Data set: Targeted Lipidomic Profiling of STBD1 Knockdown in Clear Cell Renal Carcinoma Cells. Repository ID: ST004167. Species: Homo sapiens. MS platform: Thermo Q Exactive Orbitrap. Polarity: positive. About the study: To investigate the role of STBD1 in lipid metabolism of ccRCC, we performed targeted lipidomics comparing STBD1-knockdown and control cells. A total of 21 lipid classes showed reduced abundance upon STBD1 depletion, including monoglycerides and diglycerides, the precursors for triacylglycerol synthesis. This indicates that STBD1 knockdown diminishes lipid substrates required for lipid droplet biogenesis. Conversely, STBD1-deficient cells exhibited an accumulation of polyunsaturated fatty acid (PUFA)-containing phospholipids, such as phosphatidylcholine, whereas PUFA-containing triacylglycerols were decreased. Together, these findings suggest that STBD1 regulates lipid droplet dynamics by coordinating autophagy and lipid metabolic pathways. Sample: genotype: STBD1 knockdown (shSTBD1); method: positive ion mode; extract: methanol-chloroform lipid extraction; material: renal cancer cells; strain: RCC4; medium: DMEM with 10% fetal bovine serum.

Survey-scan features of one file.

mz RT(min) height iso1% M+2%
551.5399 17.12 6.0e5 40 -
577.5554 17.12 5.9e5 33 -
824.8067 17.12 4.2e5 67 -
936.8951 17.12 3.4e5 - -
945.8243 17.12 2.9e5 52 -
901.7619 17.12 2.7e5 - -
391.2843 17.12 2.1e5 - -
829.7619 17.12 2.0e5 - -
339.3453 17.12 1.9e5 - -
295.2268 17.12 1.3e5 - -
923.8415 17.12 1.2e5 - -
833.7965 17.12 1.1e5 - -
237.2212 17.12 8.1e4 - -
718.7386 17.12 6.7e4 - -
283.2632 17.12 5.8e4 - -
902.8544 17.12 5.8e4 - -
342.3084 17.12 5.5e4 - -
227.2003 17.12 4.9e4 - -
263.2368 17.12 4.8e4 - -
229.1434 17.12 4.2e4 - -
413.2663 17.12 3.9e4 - -
1010.9108 17.14 5.2e5 76 -
907.9686 17.14 2.7e5 - -
859.9322 17.14 2.6e5 - -
1015.8667 17.14 9.6e4 56 -
1068.9896 17.14 3.1e4 - -
1036.9266 17.17 4.6e5 66 -
951.8363 17.17 3.5e5 64 -
1062.9429 17.17 2.5e5 82 33
977.8509 17.17 1.5e5 - -
1041.8826 17.17 8.0e4 - -
617.5872 17.19 4.2e5 59 -
925.8198 17.19 4.0e5 - -
899.8040 17.19 1.8e5 58 -
998.9118 17.19 1.7e5 75 -
554.5877 17.19 7.0e4 34 -
239.1488 17.19 4.8e4 - -
278.8931 17.19 4.6e4 - -
488.3952 17.19 3.8e4 - -
948.9320 17.22 5.3e5 - -
880.8691 17.22 3.9e5 - -
916.8696 17.22 2.8e5 72 -
921.8261 17.22 7.4e4 - -
658.5106 17.22 6.5e4 - -
644.4949 17.22 5.3e4 - -
439.3823 17.22 4.9e4 - -
527.4354 17.22 4.9e4 - -
1024.9268 17.22 4.5e4 - -
576.4186 17.22 4.2e4 - -
410.8564 17.22 4.2e4 - -
311.2581 17.22 4.0e4 - -
753.6135 17.22 3.6e4 - -
512.5044 17.22 3.5e4 - -
385.3501 17.22 3.5e4 - -
310.3104 17.22 3.3e4 - -
363.3105 17.22 3.0e4 - -
356.2791 17.22 2.6e4 - -
272.2584 17.22 2.4e4 - -
943.8893 17.25 1.0e5 - -
760.5851 17.25 7.2e4 - -
377.3262 17.25 4.8e4 - -
318.3004 17.25 4.1e4 - -
270.2426 17.25 4.1e4 - -
330.3366 17.25 3.7e4 - -
541.4510 17.25 2.6e4 - -
731.7141 17.25 2.4e4 - -
1044.9898 17.28 5.9e5 75 27
494.0254 17.28 5.3e5 71 -
1018.9726 17.28 4.8e5 67 23
661.6130 17.28 4.1e5 49 -
1030.9738 17.28 3.9e5 65 -
1002.9396 17.28 3.6e5 56 -
1071.0057 17.28 2.8e5 71 -
687.6284 17.28 2.6e5 45 -
765.5782 17.28 2.5e5 - -
968.9011 17.28 2.5e5 70 31
1056.9894 17.28 1.7e5 83 -
1017.8826 17.28 1.5e5 93 -
1028.9586 17.28 1.3e5 77 -
516.3329 17.28 9.1e4 - -
424.3635 17.28 8.8e4 - -
237.1848 17.28 6.0e4 - -
314.2771 17.28 5.5e4 - -
392.2880 17.28 5.5e4 - -
293.2111 17.28 5.0e4 - -
252.2322 17.28 3.0e4 - -
255.1590 17.28 3.0e4 - -
321.3151 17.28 3.0e4 - -
497.4244 17.28 3.0e4 - -
474.2857 17.28 2.7e4 - -
341.2690 17.28 2.5e4 - -
878.8544 17.31 6.2e5 62 -
607.5665 17.31 4.1e5 41 -
1004.9568 17.31 3.6e5 59 -
992.9559 17.31 3.2e5 64 -
605.5870 17.31 3.2e5 48 -
579.5711 17.31 2.6e5 - -
978.9402 17.31 2.3e5 64 -
883.8090 17.31 2.3e5 75 -
904.8708 17.31 1.6e5 62 -
